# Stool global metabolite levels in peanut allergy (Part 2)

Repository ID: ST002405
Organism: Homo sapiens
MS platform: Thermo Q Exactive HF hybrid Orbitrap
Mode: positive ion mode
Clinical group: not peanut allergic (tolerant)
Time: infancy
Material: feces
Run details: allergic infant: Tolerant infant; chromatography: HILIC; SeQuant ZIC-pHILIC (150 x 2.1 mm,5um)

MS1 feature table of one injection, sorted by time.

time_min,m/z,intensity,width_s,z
8.16,359.2418,1.5e5,36,-
8.16,254.0645,1.5e5,13,-
8.19,220.1172,7.9e5,36,1
8.19,139.0202,7.8e5,11,-
8.19,386.1612,7.6e5,13,1
8.19,438.1882,4.3e5,12,-
8.19,295.1414,4.2e5,17,-
8.19,295.1385,3.9e5,17,-
8.19,194.1020,3.6e5,33,-
8.19,184.0624,2.1e5,10,-
8.19,260.1142,2.0e5,25,-
8.19,88.0612,2.0e5,16,-
8.19,95.0610,1.8e5,8,-
8.19,375.1530,1.6e5,8,-
8.19,259.1296,1.6e5,8,-
8.19,262.1292,1.5e5,24,-
8.19,191.1066,1.4e5,14,-
8.19,138.9909,1.3e5,12,-
8.19,603.2840,1.2e5,28,-
8.21,213.0876,7.7e5,14,-
8.21,148.0608,7.1e5,14,-
8.21,438.1932,5.2e5,13,-
8.21,93.0453,3.5e5,10,-
8.21,269.1255,2.8e5,17,-
8.21,376.1524,2.7e5,12,-
8.21,70.0659,2.7e5,10,-
8.21,397.1986,2.7e5,13,1
8.21,397.1945,2.6e5,11,1
8.21,359.2380,2.4e5,26,-
8.21,116.0711,2.3e5,18,-
8.21,201.0866,2.3e5,21,-
8.21,149.6224,2.1e5,9,-
8.21,358.1950,1.7e5,11,-
8.21,204.1230,1.6e5,6,-
8.21,278.1123,1.5e5,17,-
8.21,292.1863,1.5e5,6,-
8.21,138.6615,1.5e5,7,-
8.21,304.1574,1.5e5,14,-
8.21,139.4408,1.4e5,10,-
8.21,300.1816,1.3e5,9,-
8.21,90.0919,1.2e5,11,-
8.21,291.1551,1.2e5,14,-
8.24,303.1563,7.7e5,17,1
8.24,182.0816,7.1e5,12,-
8.24,102.0555,5.3e5,15,-
8.24,174.1240,4.7e5,16,-
8.24,191.0478,3.1e5,14,-
8.24,269.1229,3.1e5,18,-
8.24,183.0748,2.9e5,17,-
8.24,144.1022,2.6e5,24,-
8.24,217.1255,2.6e5,14,-
8.24,310.1415,2.5e5,10,-
8.24,228.0989,2.1e5,12,-
8.24,161.1289,1.8e5,9,-
8.24,109.0638,1.7e5,13,-
8.24,250.1272,1.6e5,13,-
8.24,149.6238,1.5e5,12,-
8.24,197.1022,1.3e5,11,-
8.24,150.4951,1.2e5,10,-
8.24,387.1650,1.2e5,11,-
8.27,217.1186,6.6e5,14,-
8.27,140.0477,6.2e5,15,-
8.27,213.0864,5.6e5,22,-
8.27,174.1129,4.6e5,16,-
8.27,138.0490,4.5e5,13,-
8.27,155.0693,4.4e5,14,-
8.27,151.0556,3.6e5,12,-
8.27,226.0178,3.0e5,14,-
8.27,212.1400,2.9e5,14,-
8.27,280.1403,2.6e5,23,-
8.27,376.1484,2.6e5,17,-
8.27,152.1284,2.2e5,52,-
8.27,150.1247,2.1e5,17,3
8.27,139.1097,1.7e5,12,-
8.27,274.1494,1.5e5,7,-
8.27,228.0968,1.5e5,17,-
8.27,189.0737,1.5e5,12,-
8.27,284.1600,1.2e5,10,-
8.29,303.1534,7.7e5,16,1
8.29,158.0682,4.5e5,13,-
8.29,226.0158,3.7e5,12,-
8.29,218.1144,3.5e5,15,-
8.29,174.0766,2.7e5,19,-
8.29,192.0867,2.6e5,13,-
8.29,345.2513,2.5e5,14,-
8.29,187.0899,2.1e5,21,-
8.29,185.0641,2.0e5,6,-
8.29,212.1382,1.8e5,19,-
8.29,183.0732,1.8e5,12,-
8.29,268.1305,1.7e5,17,-
8.29,231.1348,1.5e5,23,-
8.29,150.1254,1.5e5,10,-
8.29,149.9928,1.5e5,12,-
8.29,286.2476,1.4e5,30,-
8.29,243.0967,1.3e5,37,-
8.31,178.0713,4.4e5,21,-
8.31,299.1696,4.3e5,22,1
8.31,163.0717,2.7e5,15,-
8.31,218.1125,2.5e5,20,-
8.31,365.1471,1.4e5,9,-
8.31,255.0964,1.2e5,17,-
8.34,150.0261,8.1e5,12,-
8.34,201.0877,2.7e5,14,-
8.34,268.1274,1.8e5,17,-
8.36,192.0872,4.3e5,11,-
8.36,299.1728,3.6e5,15,-
8.36,141.0842,3.2e5,12,-
8.36,166.0867,2.6e5,39,-
8.36,270.1096,2.1e5,23,-
8.36,345.2475,2.0e5,20,-
8.36,168.0660,2.0e5,24,-
8.36,236.1503,1.3e5,14,-
8.38,170.0815,8.4e5,20,-
8.38,189.0875,4.7e5,12,-
8.38,248.1116,4.5e5,21,-
8.38,191.0491,4.5e5,20,-
8.38,187.0371,3.1e5,14,-
8.38,280.1375,3.1e5,31,1
8.38,213.1225,2.6e5,20,-
8.38,217.1006,2.6e5,11,-
8.38,144.6181,2.1e5,13,-
8.38,270.1069,2.1e5,21,-
8.38,198.1969,2.0e5,6,-
8.38,218.1394,2.0e5,18,-
8.38,191.0922,1.9e5,6,-
8.38,296.1254,1.7e5,17,-
8.38,204.1233,1.7e5,6,-
8.38,234.1328,1.5e5,27,-
8.38,384.1858,1.5e5,21,-
8.38,260.1114,1.5e5,32,-
8.38,358.1988,1.5e5,28,-
8.38,70.0659,1.5e5,5,-
8.38,144.0774,1.5e5,14,-
8.38,171.0770,1.4e5,27,-
8.38,332.1813,1.4e5,30,-
8.38,254.1121,1.3e5,14,-
8.40,174.0766,2.7e5,10,-
8.40,163.1331,1.7e5,23,-
8.40,286.2504,1.4e5,28,-
8.40,316.1736,1.4e5,28,-
8.42,296.1225,1.9e5,13,-
8.44,203.1397,7.8e5,21,-
8.44,199.0719,7.0e5,14,-
8.44,227.1141,6.3e5,14,1
8.44,238.0807,4.7e5,14,-
8.44,238.0790,4.4e5,14,-
8.44,278.1245,4.4e5,17,1
8.44,157.0612,4.2e5,14,-
8.44,213.0989,2.9e5,27,-
8.44,322.1856,1.8e5,18,1
8.44,226.0721,1.6e5,21,-
8.44,262.0841,1.6e5,14,-
8.44,322.1891,1.6e5,17,1
8.44,234.0784,1.5e5,29,-
8.44,262.0869,1.4e5,15,-
8.44,340.1677,1.4e5,27,-
8.44,138.0254,1.3e5,10,-
8.44,219.1055,1.3e5,5,-
8.44,236.1482,1.2e5,14,-
8.47,171.1133,4.5e5,58,-
8.47,217.1259,3.8e5,14,-
8.47,248.1139,3.8e5,28,-
8.47,213.1239,3.4e5,11,-
8.47,173.0426,2.1e5,14,-
8.47,200.1032,1.6e5,5,-
8.47,295.1305,1.2e5,25,-
8.50,278.1221,4.5e5,15,-
8.50,270.1322,3.2e5,14,-
8.50,284.1351,2.3e5,17,-
8.50,180.1242,1.5e5,10,-
8.50,178.1079,1.3e5,13,-
8.52,225.0984,6.2e5,24,-
8.52,198.0225,4.5e5,10,-
8.52,146.9808,1.3e5,26,-
8.52,543.2392,1.2e5,15,-
8.54,186.0766,5.3e5,16,-
8.54,406.1802,4.0e5,16,1
8.54,144.9826,3.9e5,47,-
8.54,270.1349,3.0e5,14,-
8.54,284.1324,2.7e5,17,-
8.54,316.1486,1.3e5,20,-
8.57,200.1764,2.4e5,20,-
8.57,214.0899,1.7e5,25,-
8.60,406.1841,3.2e5,17,-
8.60,247.0916,3.2e5,14,-
8.60,89.1080,2.3e5,31,-
8.60,199.0722,1.5e5,6,-
8.60,294.1830,1.5e5,11,-
8.60,228.1354,1.5e5,20,-
8.60,145.0977,1.4e5,16,-
8.60,295.1271,1.2e5,22,-
8.62,132.0744,4.0e5,10,-
8.62,247.0934,3.0e5,16,-
8.62,214.0914,1.9e5,73,-
8.62,172.0721,1.4e5,19,-
8.62,310.1492,1.3e5,27,-
8.62,180.0873,1.3e5,20,-
8.62,166.1210,1.2e5,31,-
8.64,331.2353,4.1e5,17,1
8.64,275.1615,1.9e5,14,-
8.64,575.2719,1.8e5,16,1
8.64,316.1520,1.3e5,20,-
8.64,133.0993,1.3e5,10,-
8.64,227.1030,1.2e5,11,-
8.64,249.1072,1.2e5,17,-
8.64,263.1125,1.2e5,16,-
8.66,173.1163,6.4e5,16,-
8.66,190.0828,3.5e5,14,-
8.66,139.0184,2.6e5,62,-
8.66,336.1117,1.5e5,14,-
8.68,203.1031,7.3e5,37,-
8.68,135.1019,6.2e5,77,-
8.68,130.0504,2.9e5,16,-
8.68,240.1352,2.9e5,31,-
8.68,345.2262,2.8e5,27,-
8.68,283.1274,2.8e5,20,-
8.68,173.0564,2.6e5,13,-
8.68,275.1586,2.2e5,13,-
8.68,188.1117,2.1e5,10,-
8.68,575.2653,1.8e5,16,1
8.68,145.0612,1.7e5,16,-
8.68,234.0763,1.5e5,37,-
8.68,294.1801,1.4e5,19,-
8.68,279.1065,1.4e5,19,-
8.68,406.1522,1.3e5,18,-
8.68,87.0447,1.2e5,13,-
8.68,357.0944,1.2e5,14,-
8.68,172.0724,1.2e5,7,-
8.71,174.0766,7.3e5,14,-
8.71,267.1098,4.5e5,13,-
8.71,182.0677,3.3e5,11,-
8.71,184.0722,3.0e5,13,-
8.71,283.1302,2.6e5,20,-
8.71,160.0722,2.6e5,9,-
8.71,74.0972,1.6e5,54,-
8.71,158.0818,1.5e5,24,-
8.71,197.0535,1.5e5,12,-
8.71,603.2890,1.4e5,20,-
8.71,332.1834,1.4e5,26,-
8.71,274.1482,1.4e5,19,-
8.71,127.0244,1.4e5,7,-
8.71,287.0711,1.3e5,11,-
8.73,132.0752,4.6e5,12,-
8.73,267.1076,4.6e5,14,-
8.73,132.1298,4.4e5,9,3
8.73,331.2321,3.4e5,33,1
8.73,240.0970,3.0e5,13,-
8.73,257.1232,3.0e5,15,-
8.73,257.1255,2.9e5,17,-
8.73,406.1475,1.8e5,15,-
8.73,231.1715,1.2e5,20,-
8.76,158.0453,5.7e5,13,-
8.76,257.1313,2.7e5,13,-
8.76,240.0988,2.6e5,13,-
8.76,234.0962,2.4e5,17,-
8.76,122.0718,2.1e5,16,-
8.78,221.1131,6.1e5,24,-
8.78,241.1080,3.7e5,12,-
8.78,81.0454,3.6e5,13,-
8.78,127.0763,1.7e5,16,-
8.81,362.1328,7.2e5,15,1
8.81,100.0399,6.8e5,10,-
8.81,294.1170,5.3e5,15,-
8.81,178.0905,3.5e5,12,-
8.81,169.0975,2.4e5,32,-
8.81,216.0989,1.9e5,8,-
8.81,182.0680,1.4e5,6,-
8.81,163.1332,1.4e5,36,-
8.81,201.0879,1.3e5,26,-
8.81,252.0878,1.2e5,13,-
8.83,362.1359,7.2e5,15,1
8.83,294.1193,6.5e5,12,-
8.83,258.1344,6.0e5,13,1
8.83,118.0504,5.8e5,10,-
8.83,221.1138,5.7e5,15,-
8.83,203.1395,5.1e5,15,-
8.83,241.1061,3.9e5,12,-
8.83,199.0690,3.5e5,12,-
8.83,213.0991,3.2e5,27,-
8.83,130.1123,3.1e5,11,-
8.83,234.0982,2.9e5,17,-
8.83,180.1023,1.8e5,21,-
8.83,274.1409,1.3e5,20,-
8.83,219.1068,1.3e5,24,-
8.83,161.0928,1.3e5,10,-
8.83,447.2188,1.2e5,23,-
8.83,230.1019,1.2e5,19,-
8.83,117.0703,1.2e5,9,-
8.86,326.1523,1.9e5,13,-
8.86,254.1035,1.9e5,9,-
8.86,128.0710,1.5e5,15,-
8.86,141.0662,1.3e5,22,-
8.88,240.1332,2.7e5,27,-
8.88,231.0965,2.3e5,30,-
8.88,100.0763,2.0e5,19,-
8.88,214.0917,1.6e5,13,-
8.88,251.1143,1.5e5,9,-
8.90,328.1487,6.2e5,14,1
8.90,198.1966,3.5e5,30,-
8.90,231.0986,2.2e5,32,-
8.90,306.1673,2.2e5,11,-
8.90,306.1643,2.1e5,13,-
8.90,150.0765,1.5e5,13,-
8.90,242.1011,1.4e5,20,-
8.90,178.0714,1.3e5,23,-
8.90,216.0877,1.3e5,30,-
8.90,86.0607,1.3e5,20,-
8.90,190.1275,1.2e5,10,-
8.90,160.0609,1.2e5,7,-
8.93,328.1515,4.8e5,14,1
8.93,215.1401,3.0e5,13,-
8.93,192.0861,1.8e5,9,-
8.93,254.1013,1.8e5,16,-
8.93,245.1484,1.6e5,10,-
8.93,171.1495,1.6e5,72,-
8.93,159.1130,1.5e5,10,-
8.93,251.1161,1.4e5,7,-
8.93,163.1334,1.3e5,4,-
8.93,276.1568,1.3e5,15,-
8.93,225.0857,1.3e5,14,-
8.95,118.1088,4.0e5,14,-
8.95,184.0720,3.3e5,10,-
8.95,295.1635,1.7e5,14,-
8.95,216.0857,1.3e5,22,-
8.97,130.0586,6.5e5,7,1
8.97,95.0246,5.9e5,15,-
8.97,129.7345,2.4e5,15,-
8.97,295.1666,1.3e5,11,-
9.00,288.2015,5.7e5,26,1
9.00,168.0658,4.5e5,20,-
9.00,275.1249,1.7e5,30,-
9.00,129.7620,1.7e5,10,-
9.00,130.4121,1.4e5,9,-
9.02,288.2040,6.3e5,26,-
9.02,131.0838,5.8e5,15,-
9.02,260.1955,4.5e5,26,-
9.02,224.1117,3.6e5,32,-
9.02,139.0182,2.7e5,18,-
9.02,302.1329,2.6e5,16,-
9.02,302.1359,2.6e5,18,-
9.02,361.2423,2.0e5,30,-
9.02,227.1125,1.8e5,10,-
9.02,381.1857,1.6e5,22,-
9.02,275.1220,1.5e5,32,1
9.02,300.3443,1.5e5,9,-
9.02,314.1340,1.4e5,11,-
9.02,161.0922,1.3e5,12,-
9.05,260.1979,4.3e5,23,-
9.05,224.1137,3.8e5,26,-
9.05,118.1325,2.7e5,18,-
9.05,296.1335,2.6e5,18,-
9.05,130.1398,2.4e5,14,-
9.05,118.0398,2.2e5,8,-
9.05,361.2461,2.2e5,20,-
9.05,304.1404,1.9e5,15,-
9.05,477.2168,1.9e5,10,-
9.05,196.0721,1.7e5,11,-
9.05,341.1754,1.7e5,12,-
9.05,128.0709,1.6e5,7,-
9.05,242.1032,1.5e5,19,-
9.05,492.2172,1.5e5,22,-
9.05,249.1256,1.5e5,13,-
9.05,447.2135,1.4e5,26,-
9.05,204.1348,1.4e5,6,-
9.05,135.0167,1.3e5,10,-
9.07,176.0923,5.6e5,18,-
9.07,317.1690,4.1e5,14,-
9.07,317.1720,4.1e5,11,-
9.07,77.0919,3.7e5,13,-
9.07,247.1105,2.5e5,18,-
9.07,207.1048,2.5e5,16,-
9.07,306.1166,2.3e5,16,-
9.07,227.1146,2.1e5,15,-
9.07,130.0713,2.0e5,16,-
9.07,175.0719,2.0e5,11,-
9.07,306.1197,1.6e5,22,-
9.07,130.4388,1.6e5,16,-
9.07,205.1181,1.6e5,6,-
9.07,354.2830,1.3e5,8,-
9.07,295.1273,1.3e5,18,-
9.10,159.1133,5.3e5,15,-
9.10,198.1971,4.4e5,16,-
9.10,247.1128,2.3e5,16,-
9.10,123.0969,2.3e5,15,-
9.10,304.1372,1.8e5,13,-
9.10,146.0492,1.8e5,13,-
9.10,117.7832,1.8e5,12,3
9.10,347.1803,1.4e5,11,-
9.10,295.1302,1.3e5,8,-
9.10,318.1673,1.2e5,16,-
9.13,118.0627,8.4e5,12,1
9.13,119.0838,5.8e5,15,-
9.13,118.1333,2.2e5,18,-
9.13,393.1857,1.4e5,9,-
9.13,243.1325,1.4e5,13,-
9.13,227.1037,1.4e5,35,-
9.13,72.0926,1.3e5,9,-
9.13,144.1022,1.3e5,11,-
9.15,260.1229,5.0e5,16,-
9.15,118.0404,2.7e5,16,-
